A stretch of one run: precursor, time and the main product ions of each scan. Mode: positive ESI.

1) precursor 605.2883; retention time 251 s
{99.0441, 2}
{211.0931, 5}
{229.0791, 22}
{229.1035, 2}
{316.1353, 3}
{330.1524, 3}
{373.1572, 8}
{399.1741, 4}
{417.1832, 100}
{605.2877, 52}

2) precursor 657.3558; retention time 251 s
{70.0656, 11}
{155.0811, 13}
{226.1182, 38}
{295.1397, 19}
{313.1496, 24}
{323.1709, 10}
{382.2079, 8}
{394.2069, 20}
{412.2172, 16}
{501.2658, 100}

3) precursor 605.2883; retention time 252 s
{99.0443, 2}
{211.0936, 4}
{229.0791, 21}
{316.1361, 3}
{330.1514, 2}
{373.1563, 8}
{399.1737, 4}
{417.1833, 100}
{605.2877, 62}

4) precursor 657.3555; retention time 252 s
{70.0657, 9}
{155.0812, 13}
{226.1179, 39}
{295.1393, 20}
{313.1497, 22}
{382.2070, 8}
{384.2231, 10}
{394.2082, 21}
{412.2180, 18}
{501.2656, 100}

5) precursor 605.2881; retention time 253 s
{185.0553, 4}
{191.0132, 3}
{211.0945, 5}
{229.0789, 21}
{267.8706, 4}
{310.1403, 5}
{326.3879, 4}
{373.1548, 9}
{417.1830, 100}
{605.2880, 69}

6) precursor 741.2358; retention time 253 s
{370.0917, 28}
{397.0649, 11}
{398.0870, 72}
{455.1087, 31}
{512.1315, 20}
{541.1570, 24}
{569.1516, 79}
{586.1777, 10}
{713.2405, 13}
{741.2352, 100}

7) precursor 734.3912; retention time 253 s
{99.0442, 28}
{125.0596, 39}
{147.0760, 36}
{213.1227, 71}
{287.1341, 42}
{305.1447, 29}
{312.1908, 34}
{369.2121, 41}
{452.2487, 42}
{560.3027, 100}

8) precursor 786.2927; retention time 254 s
{335.8582, 6}
{370.0905, 7}
{398.0876, 30}
{455.1072, 13}
{512.1263, 6}
{541.1595, 8}
{569.1527, 34}
{713.2532, 6}
{741.2360, 100}
{746.2123, 6}

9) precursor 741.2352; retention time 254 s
{370.0921, 22}
{397.0691, 7}
{398.0871, 72}
{455.1082, 27}
{512.1302, 15}
{541.1578, 20}
{569.1518, 78}
{586.1786, 10}
{713.2404, 16}
{741.2355, 100}

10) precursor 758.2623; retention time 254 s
{299.0595, 14}
{370.0954, 15}
{398.0871, 50}
{455.1074, 14}
{512.1267, 14}
{527.5565, 12}
{557.7780, 12}
{569.1513, 42}
{584.2989, 21}
{741.2342, 100}

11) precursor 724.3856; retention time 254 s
{120.0807, 32}
{129.1021, 13}
{147.1126, 22}
{213.0873, 19}
{246.1811, 19}
{347.2289, 18}
{360.1548, 21}
{443.1902, 26}
{461.2033, 22}
{724.3865, 100}

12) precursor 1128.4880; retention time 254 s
{99.0442, 24}
{111.0441, 78}
{125.0596, 53}
{127.0752, 12}
{143.0701, 100}
{171.0647, 26}
{175.0963, 31}
{185.0806, 11}
{189.0757, 12}
{231.0859, 11}

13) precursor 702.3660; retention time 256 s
{70.0658, 9}
{72.0814, 9}
{169.0968, 55}
{217.0814, 21}
{219.1338, 13}
{268.1646, 54}
{316.1495, 9}
{387.2227, 100}
{484.2395, 12}
{583.3076, 16}

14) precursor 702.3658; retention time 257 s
{70.0659, 8}
{72.0814, 10}
{169.0966, 62}
{217.0805, 27}
{219.1338, 18}
{268.1649, 63}
{387.2229, 100}
{484.2404, 16}
{486.2892, 9}
{583.3074, 19}

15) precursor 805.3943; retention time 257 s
{116.0706, 48}
{120.0807, 22}
{263.1384, 100}
{335.8848, 3}

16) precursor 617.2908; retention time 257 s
{116.0706, 37}
{120.0807, 15}
{263.1384, 100}

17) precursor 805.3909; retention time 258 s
{116.0706, 45}
{120.0807, 18}
{125.0597, 6}
{213.1226, 6}
{218.1129, 4}
{263.1382, 100}
{312.1903, 4}
{369.2119, 4}
{452.2479, 7}
{631.3384, 13}

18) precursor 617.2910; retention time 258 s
{74.0969, 3}
{116.0705, 39}
{120.0802, 15}
{263.1384, 100}

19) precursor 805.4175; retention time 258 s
{116.0705, 22}
{120.0807, 10}
{263.1382, 100}
{452.2490, 14}
{467.2603, 11}
{523.2864, 11}
{631.3391, 70}
{711.3647, 10}
{723.3654, 10}
{805.4281, 19}

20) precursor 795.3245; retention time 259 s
{99.0442, 48}
{106.9984, 19}
{125.0595, 19}
{130.0497, 78}
{145.0858, 19}
{150.0403, 20}
{177.0325, 53}
{189.1121, 24}
{236.0403, 34}
{253.0667, 100}

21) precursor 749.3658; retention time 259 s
{159.0757, 44}
{247.1279, 42}
{299.1344, 34}
{317.1454, 38}
{327.1648, 37}
{368.1548, 54}
{386.1663, 49}
{467.2232, 82}
{485.2337, 100}
{503.2447, 46}

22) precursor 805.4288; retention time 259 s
{116.0705, 40}
{120.0807, 19}
{125.0596, 23}
{213.1227, 21}
{263.1382, 100}
{369.2121, 17}
{376.1814, 15}
{452.2489, 22}
{523.2862, 15}
{631.3394, 54}

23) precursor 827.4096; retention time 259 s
{175.7888, 1}
{418.2062, 1}
{564.2736, 1}
{582.2861, 5}
{610.2988, 1}
{635.3114, 5}
{653.3222, 16}
{671.3183, 1}
{756.3714, 11}
{827.4096, 100}

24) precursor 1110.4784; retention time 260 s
{81.0338, 13}
{83.0496, 22}
{99.0444, 26}
{111.0440, 99}
{125.0596, 100}
{127.0753, 15}
{143.0699, 94}
{171.0648, 21}
{175.0963, 32}
{565.2470, 13}

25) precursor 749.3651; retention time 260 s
{159.0760, 33}
{247.1283, 36}
{299.1342, 32}
{317.1451, 34}
{327.1654, 32}
{368.1555, 55}
{386.1658, 51}
{467.2240, 78}
{485.2341, 100}
{503.2444, 47}

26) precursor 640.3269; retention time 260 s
{59.0498, 23}
{75.0445, 54}
{97.0650, 19}
{99.0442, 100}
{101.0599, 13}
{113.0597, 19}
{125.0596, 15}
{145.0856, 22}
{157.0856, 27}
{189.1117, 14}

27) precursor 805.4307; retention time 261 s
{116.0704, 42}
{120.0807, 18}
{125.0594, 11}
{213.1232, 11}
{218.1137, 9}
{263.1383, 100}
{312.1917, 10}
{369.2137, 9}
{452.2494, 15}
{631.3380, 29}

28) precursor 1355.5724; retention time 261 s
{111.0441, 12}
{143.0700, 13}
{912.4379, 47}
{930.4502, 17}
{997.4793, 49}
{1015.4825, 18}
{1077.4460, 16}
{1124.4448, 49}
{1209.4877, 100}
{1355.5723, 91}

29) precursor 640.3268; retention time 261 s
{59.0498, 22}
{75.0445, 55}
{97.0649, 22}
{99.0442, 100}
{113.0597, 19}
{125.0596, 16}
{145.0856, 23}
{157.0856, 28}
{189.1116, 16}
{640.3266, 21}

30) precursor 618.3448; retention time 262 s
{72.0814, 19}
{212.1027, 47}
{230.1135, 35}
{283.1774, 31}
{301.1852, 22}
{311.1700, 100}
{329.1812, 76}
{414.2695, 18}
{424.2542, 20}
{442.2659, 27}

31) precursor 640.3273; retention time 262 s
{59.0498, 16}
{75.0445, 35}
{97.0649, 13}
{99.0443, 81}
{113.0597, 13}
{125.0595, 15}
{145.0857, 16}
{157.0855, 26}
{569.2909, 14}
{640.3260, 100}

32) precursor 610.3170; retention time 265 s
{91.0576, 6}
{285.0067, 4}
{299.0596, 5}
{335.8609, 6}
{335.8960, 5}
{355.0690, 16}
{477.2786, 11}
{523.2836, 11}
{592.3064, 6}
{610.3158, 100}

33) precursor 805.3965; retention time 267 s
{116.0705, 50}
{120.0807, 22}
{263.1382, 100}
{335.8466, 2}
{335.8823, 2}
{746.2582, 2}

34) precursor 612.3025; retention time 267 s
{335.8785, 6}
{357.0670, 5}
{375.2362, 10}
{419.2638, 15}
{447.2556, 6}
{504.2780, 33}
{548.3036, 53}
{550.2592, 7}
{568.2781, 19}
{612.3027, 100}

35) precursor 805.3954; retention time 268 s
{116.0705, 52}
{120.0806, 21}
{263.1383, 100}

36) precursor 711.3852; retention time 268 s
{86.0967, 69}
{156.0764, 100}
{199.1070, 21}
{211.1431, 16}
{287.1168, 73}
{312.1914, 81}
{400.2006, 36}
{425.2758, 54}
{556.3146, 19}
{711.3850, 47}

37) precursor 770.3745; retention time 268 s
{84.0814, 9}
{129.1021, 100}
{136.0755, 35}
{233.0945, 17}
{261.0895, 28}
{292.1640, 49}
{335.8624, 8}
{347.2283, 22}
{510.2918, 13}
{770.3719, 27}

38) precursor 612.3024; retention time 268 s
{86.0968, 7}
{91.0579, 6}
{91.9604, 5}
{357.0662, 10}
{419.2620, 17}
{447.2578, 7}
{504.2755, 40}
{548.3033, 47}
{568.2847, 19}
{612.3028, 100}

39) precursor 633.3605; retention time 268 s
{116.0706, 32}
{120.0807, 12}
{263.1382, 100}

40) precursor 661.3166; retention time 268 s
{116.0705, 37}
{120.0806, 14}
{263.1382, 100}
{335.8695, 3}

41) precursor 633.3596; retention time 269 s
{116.0705, 29}
{120.0807, 13}
{263.1382, 100}
{335.8391, 2}
{335.8769, 3}
{424.9243, 2}

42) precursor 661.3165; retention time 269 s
{70.0658, 2}
{116.0705, 36}
{120.0806, 15}
{263.1381, 100}
{335.8316, 3}
{335.8687, 4}
{556.2164, 2}

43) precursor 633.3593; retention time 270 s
{116.0705, 30}
{120.0807, 14}
{263.1382, 100}

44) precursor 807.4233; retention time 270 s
{129.1017, 17}
{201.0864, 18}
{260.1950, 33}
{272.1229, 20}
{277.1184, 21}
{330.1435, 38}
{348.1547, 34}
{419.1920, 21}
{548.2335, 22}
{807.4221, 100}

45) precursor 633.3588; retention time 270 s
{116.0706, 29}
{120.0807, 12}
{263.1384, 100}
{335.8874, 2}

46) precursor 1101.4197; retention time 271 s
{755.2883, 8}
{871.3456, 16}
{889.3564, 8}
{897.3528, 5}
{915.3657, 99}
{933.3727, 5}
{959.3489, 16}
{1057.4279, 100}
{1057.6539, 5}
{1101.4094, 5}

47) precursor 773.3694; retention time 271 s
{70.0656, 2}
{116.0706, 36}
{120.0807, 15}
{263.1384, 100}
{309.3511, 2}
{335.8524, 3}
{335.8890, 4}
{343.1607, 2}
{355.1653, 4}

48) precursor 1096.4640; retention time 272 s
{97.0287, 17}
{99.0444, 9}
{101.0593, 6}
{111.0441, 16}
{125.0595, 100}
{129.0546, 6}
{143.0700, 11}
{171.0647, 19}
{231.0865, 10}
{263.1104, 7}

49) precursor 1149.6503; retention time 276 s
{99.0442, 30}
{125.0596, 14}
{215.1385, 100}
{343.1858, 17}
{361.1956, 25}
{467.2498, 38}
{479.2495, 17}
{493.2657, 17}
{557.3168, 93}
{575.3279, 48}

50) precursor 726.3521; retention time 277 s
{374.3870, 6}
{423.2190, 9}
{527.5223, 6}
{534.2553, 18}
{552.2617, 43}
{597.3088, 7}
{629.2968, 7}
{671.4227, 5}
{708.3347, 9}
{726.3510, 100}

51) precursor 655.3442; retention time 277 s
{87.8674, 5}
{140.1068, 32}
{171.1242, 8}
{308.9343, 5}
{311.2075, 21}
{335.8657, 7}
{335.8997, 8}
{463.5623, 5}
{547.2108, 5}
{655.3425, 100}

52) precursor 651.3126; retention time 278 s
{60.0563, 5}
{139.0979, 2}
{140.1066, 100}
{300.1217, 4}
{335.8810, 2}
{495.2102, 13}
{633.3026, 11}
{651.3201, 4}

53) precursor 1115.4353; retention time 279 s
{335.9196, 6}
{746.1924, 5}
{885.3566, 22}
{903.3583, 9}
{929.3800, 100}
{947.3873, 9}
{973.3619, 17}
{1027.4224, 6}
{1071.4447, 94}
{1115.4365, 8}

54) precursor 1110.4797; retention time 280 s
{81.0338, 6}
{83.0495, 11}
{99.0442, 14}
{111.0441, 52}
{115.0752, 7}
{125.0596, 100}
{127.0755, 9}
{143.0700, 54}
{171.0649, 11}
{175.0961, 16}

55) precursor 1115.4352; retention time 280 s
{335.9107, 4}
{683.2704, 5}
{885.3528, 19}
{903.3645, 10}
{929.3815, 89}
{947.3904, 12}
{973.3701, 21}
{1027.4109, 5}
{1071.4442, 100}
{1115.4207, 7}

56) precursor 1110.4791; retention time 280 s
{81.0339, 6}
{83.0495, 10}
{99.0442, 16}
{111.0441, 55}
{115.0753, 9}
{125.0596, 100}
{127.0752, 11}
{143.0699, 55}
{171.0647, 12}
{175.0960, 19}

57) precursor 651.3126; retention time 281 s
{60.0562, 3}
{98.0601, 2}
{140.0825, 8}
{140.1066, 100}
{264.1699, 3}
{300.1221, 3}
{495.2100, 10}
{633.3000, 11}
{651.3083, 4}

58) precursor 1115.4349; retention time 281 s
{335.8608, 11}
{335.8987, 15}
{682.9189, 9}
{746.1832, 11}
{885.3502, 26}
{903.3766, 10}
{929.3813, 95}
{947.3879, 10}
{973.3682, 14}
{1071.4460, 100}

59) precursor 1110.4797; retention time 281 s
{83.0494, 10}
{99.0442, 14}
{111.0441, 48}
{115.0757, 8}
{125.0596, 100}
{143.0700, 60}
{171.0647, 9}
{175.0960, 16}
{185.0798, 8}
{335.9182, 8}

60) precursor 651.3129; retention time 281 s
{60.0564, 4}
{140.0827, 6}
{140.1066, 100}
{264.1698, 2}
{300.1218, 4}
{495.2110, 12}
{633.2993, 11}
{651.3130, 5}

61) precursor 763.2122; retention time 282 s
{74.0065, 3}
{106.9985, 8}
{130.0497, 43}
{150.0402, 37}
{177.0323, 22}
{236.0402, 30}
{253.0667, 100}
{307.0771, 22}
{319.0776, 3}
{382.1091, 75}

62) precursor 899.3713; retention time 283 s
{128.0636, 6}
{263.7196, 6}
{335.8849, 10}
{335.9186, 11}
{757.3065, 100}

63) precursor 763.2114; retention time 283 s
{74.0064, 3}
{106.9984, 9}
{130.0497, 37}
{150.0402, 35}
{177.0324, 21}
{236.0403, 26}
{253.0667, 100}
{307.0773, 22}
{319.0771, 3}
{382.1089, 76}

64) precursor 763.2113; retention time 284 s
{74.0066, 5}
{106.9986, 6}
{130.0497, 32}
{150.0404, 37}
{177.0325, 20}
{236.0401, 27}
{253.0670, 100}
{253.0940, 6}
{307.0778, 23}
{382.1089, 77}

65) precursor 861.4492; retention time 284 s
{86.0967, 20}
{101.0711, 31}
{173.1284, 18}
{200.1028, 38}
{201.1225, 18}
{313.1862, 34}
{329.1808, 44}
{382.2075, 18}
{400.2178, 100}
{513.2990, 27}

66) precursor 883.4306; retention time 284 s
{93.0202, 5}
{176.9394, 6}
{178.0068, 6}
{603.9476, 7}
{646.4487, 8}
{662.3728, 7}
{747.5486, 8}
{752.3902, 10}
{839.4011, 15}
{883.4297, 100}

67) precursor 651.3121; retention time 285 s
{60.0562, 5}
{140.1066, 100}
{159.0913, 5}
{228.8421, 2}
{285.1226, 28}
{300.1223, 3}
{302.1492, 19}
{303.1514, 3}
{495.2122, 11}
{633.2994, 9}

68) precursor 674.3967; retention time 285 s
{70.0658, 6}
{142.1226, 9}
{169.0968, 5}
{215.1385, 100}
{253.1545, 12}
{271.1652, 6}
{286.1754, 19}
{324.1902, 16}
{342.1996, 7}
{656.3878, 7}

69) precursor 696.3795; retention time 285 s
{285.1218, 13}
{302.1482, 16}
{335.8847, 8}
{335.9190, 5}
{405.2082, 7}
{423.2176, 9}
{504.2756, 12}
{522.2881, 20}
{597.3093, 14}
{696.3779, 100}

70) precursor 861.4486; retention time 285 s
{101.0710, 28}
{173.1281, 21}
{200.1027, 31}
{242.1496, 19}
{313.1859, 30}
{329.1806, 65}
{382.2072, 23}
{400.2168, 100}
{495.2932, 21}
{513.3040, 34}

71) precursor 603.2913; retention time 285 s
{70.0657, 3}
{114.0546, 4}
{116.0706, 8}
{132.0805, 5}
{144.0805, 4}
{159.0913, 27}
{170.0596, 5}
{257.1284, 4}
{285.1226, 100}
{302.1491, 71}

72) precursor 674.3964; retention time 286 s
{70.0657, 11}
{86.0964, 7}
{142.1221, 7}
{215.1386, 100}
{253.1534, 14}
{285.1213, 9}
{286.1759, 27}
{302.1494, 13}
{324.1920, 18}
{560.1233, 6}

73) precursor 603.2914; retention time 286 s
{86.0966, 4}
{114.0549, 5}
{116.0707, 6}
{132.0809, 3}
{159.0911, 28}
{170.0588, 4}
{171.0758, 4}
{285.1224, 100}
{302.1491, 90}
{539.1526, 6}

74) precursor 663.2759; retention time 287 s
{72.0811, 5}
{140.1065, 10}
{399.1289, 16}
{450.1756, 14}
{478.1698, 22}
{482.1987, 5}
{566.2195, 6}
{617.2692, 17}
{645.2667, 100}
{663.2767, 11}

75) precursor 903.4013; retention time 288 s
{120.0806, 8}
{158.0921, 8}
{175.1183, 25}
{259.1393, 10}
{346.1385, 14}
{417.1747, 9}
{494.2701, 52}
{812.3808, 9}
{839.4022, 100}
{903.3999, 89}

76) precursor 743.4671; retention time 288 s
{86.0967, 52}
{101.0711, 54}
{212.1024, 63}
{227.1750, 38}
{311.1708, 37}
{355.2328, 59}
{438.2699, 100}
{456.2803, 39}
{537.3383, 97}
{555.3464, 38}

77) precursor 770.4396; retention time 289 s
{72.0811, 12}
{155.0807, 12}
{226.1179, 32}
{295.1396, 14}
{313.1489, 15}
{331.1603, 21}
{394.2070, 22}
{412.2175, 14}
{501.2654, 100}
{770.4378, 12}

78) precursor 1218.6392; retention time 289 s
{276.1372, 11}
{335.8959, 10}
{512.2700, 13}
{753.4180, 9}
{923.5301, 8}
{987.5129, 17}
{1058.5398, 13}
{1129.5835, 11}
{1154.6353, 14}
{1218.6366, 100}

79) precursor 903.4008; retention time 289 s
{120.0807, 8}
{175.1183, 24}
{259.1390, 12}
{346.1386, 16}
{406.2083, 9}
{417.1689, 7}
{494.2711, 61}
{812.3789, 15}
{839.4013, 99}
{903.3987, 100}

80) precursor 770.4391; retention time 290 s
{72.0812, 11}
{155.0808, 11}
{226.1179, 33}
{295.1386, 22}
{313.1509, 21}
{323.1706, 11}
{331.1609, 22}
{394.2080, 19}
{412.2174, 18}
{501.2647, 100}

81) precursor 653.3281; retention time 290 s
{140.1067, 100}
{141.1124, 5}
{142.1111, 5}
{221.1637, 8}
{266.1857, 23}
{394.9626, 5}
{495.2110, 7}
{593.2944, 9}
{635.3178, 97}
{653.3269, 35}

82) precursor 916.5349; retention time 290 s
{173.1285, 15}
{201.1223, 25}
{259.0916, 20}
{330.1644, 21}
{358.1598, 15}
{359.2630, 16}
{459.2067, 46}
{540.2659, 13}
{558.2750, 38}
{916.5326, 100}

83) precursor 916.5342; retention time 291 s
{201.1224, 21}
{246.1805, 13}
{259.0923, 17}
{330.1647, 15}
{358.1605, 14}
{359.2643, 17}
{459.2075, 44}
{540.2634, 15}
{558.2747, 40}
{916.5328, 100}

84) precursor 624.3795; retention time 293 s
{73.0288, 6}
{87.0444, 100}
{89.0600, 47}
{113.0597, 22}
{117.0908, 6}
{131.0701, 15}
{133.0857, 37}
{157.0853, 6}
{175.0961, 7}
{177.1117, 10}

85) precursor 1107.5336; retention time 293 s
{276.1002, 38}
{391.1274, 54}
{462.1647, 100}
{547.2537, 26}
{575.2491, 51}
{676.2974, 19}
{844.3851, 42}
{862.4003, 33}
{975.4758, 17}
{1107.5343, 43}

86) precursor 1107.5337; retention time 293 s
{276.0996, 33}
{391.1286, 43}
{398.1665, 21}
{462.1639, 100}
{547.2516, 22}
{575.2464, 51}
{676.2957, 21}
{844.3816, 45}
{862.3961, 35}
{1107.5355, 43}

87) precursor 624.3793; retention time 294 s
{73.0289, 5}
{87.0444, 100}
{89.0600, 45}
{113.0597, 25}
{117.0909, 5}
{131.0700, 16}
{133.0857, 34}
{157.0855, 7}
{175.0961, 5}
{177.1118, 10}

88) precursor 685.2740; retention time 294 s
{140.1067, 100}
{355.0689, 4}
{356.0710, 4}
{359.0269, 7}
{360.0279, 6}
{429.0879, 6}
{430.0886, 10}
{529.1727, 22}
{667.2619, 28}
{685.2639, 18}

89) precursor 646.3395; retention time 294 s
{60.0451, 11}
{105.0661, 22}
{199.0706, 10}
{203.1387, 15}
{216.0975, 100}
{229.1182, 12}
{300.1552, 13}
{329.1809, 17}
{444.2065, 16}
{515.2430, 12}

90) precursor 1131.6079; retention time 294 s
{312.1920, 9}
{441.2344, 9}
{512.2689, 21}
{611.3392, 12}
{771.4174, 9}
{801.4220, 10}
{872.4500, 18}
{971.5244, 26}
{1042.5496, 13}
{1131.6082, 100}

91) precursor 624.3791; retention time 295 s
{73.0290, 6}
{87.0444, 100}
{89.0600, 46}
{113.0597, 24}
{117.0911, 5}
{131.0702, 15}
{133.0857, 34}
{175.0962, 6}
{177.1115, 9}
{511.2474, 8}

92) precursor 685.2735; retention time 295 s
{140.1067, 100}
{355.0685, 4}
{356.0703, 4}
{359.0260, 8}
{360.0273, 5}
{429.0883, 6}
{430.0902, 10}
{529.1719, 23}
{667.2625, 35}
{685.2671, 20}

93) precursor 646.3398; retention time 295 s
{60.0451, 9}
{86.0968, 12}
{105.0662, 23}
{203.1383, 12}
{216.0973, 100}
{229.1185, 10}
{300.1557, 13}
{329.1803, 22}
{444.2094, 14}
{515.2429, 12}

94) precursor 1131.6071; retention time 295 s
{260.1418, 7}
{441.2329, 7}
{512.2703, 14}
{611.3367, 11}
{771.4176, 8}
{783.4147, 6}
{872.4484, 8}
{971.5200, 25}
{1042.5597, 9}
{1131.6039, 100}

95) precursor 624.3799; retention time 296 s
{87.0444, 100}
{89.0600, 43}
{113.0597, 25}
{131.0701, 19}
{133.0857, 36}
{157.0855, 7}
{177.1121, 11}
{412.1815, 8}
{511.2476, 34}
{607.3041, 6}

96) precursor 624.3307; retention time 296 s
{87.0444, 68}
{89.0600, 32}
{113.0597, 18}
{131.0700, 10}
{133.0857, 26}
{157.0856, 5}
{177.1120, 6}
{239.0939, 4}
{511.2470, 22}
{624.3314, 100}

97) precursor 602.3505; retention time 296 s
{72.0813, 37}
{186.1232, 76}
{214.1181, 100}
{231.1699, 23}
{240.1334, 45}
{271.1403, 23}
{354.1765, 53}
{371.2265, 21}
{372.1866, 41}
{453.2442, 39}

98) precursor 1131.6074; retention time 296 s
{294.1794, 5}
{312.1918, 7}
{441.2345, 6}
{512.2694, 9}
{611.3415, 9}
{771.4147, 9}
{872.4501, 9}
{971.5159, 10}
{1042.5587, 10}
{1131.6091, 100}

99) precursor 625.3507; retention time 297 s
{87.0443, 3}
{89.0601, 2}
{133.0855, 1}
{411.2214, 2}
{466.2613, 1}
{468.2416, 8}
{494.2579, 2}
{512.2679, 27}
{581.3246, 10}
{625.3513, 100}

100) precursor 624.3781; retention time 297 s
{87.0443, 100}
{89.0600, 45}
{113.0595, 34}
{131.0700, 22}
{133.0857, 50}
{157.0856, 13}
{175.0961, 14}
{177.1115, 22}
{239.0941, 11}
{571.3283, 19}

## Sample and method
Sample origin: Microcystis aeruginosa
MS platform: Orbitrap Fusion
Study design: Cobalamin chemotyping of cyanobacterial cultures: Microcystis aeruginosa strains PCC7806 and PCC9806 are analysed for cobalamin (vitamin B12) and related corrinoids. Spirulina and a vitamin B12 standard are included for comparison.
Sample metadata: strain: PCC7806; material: cyanobacterial culture
Study: Microcystis cobalamin chemotyping
Repository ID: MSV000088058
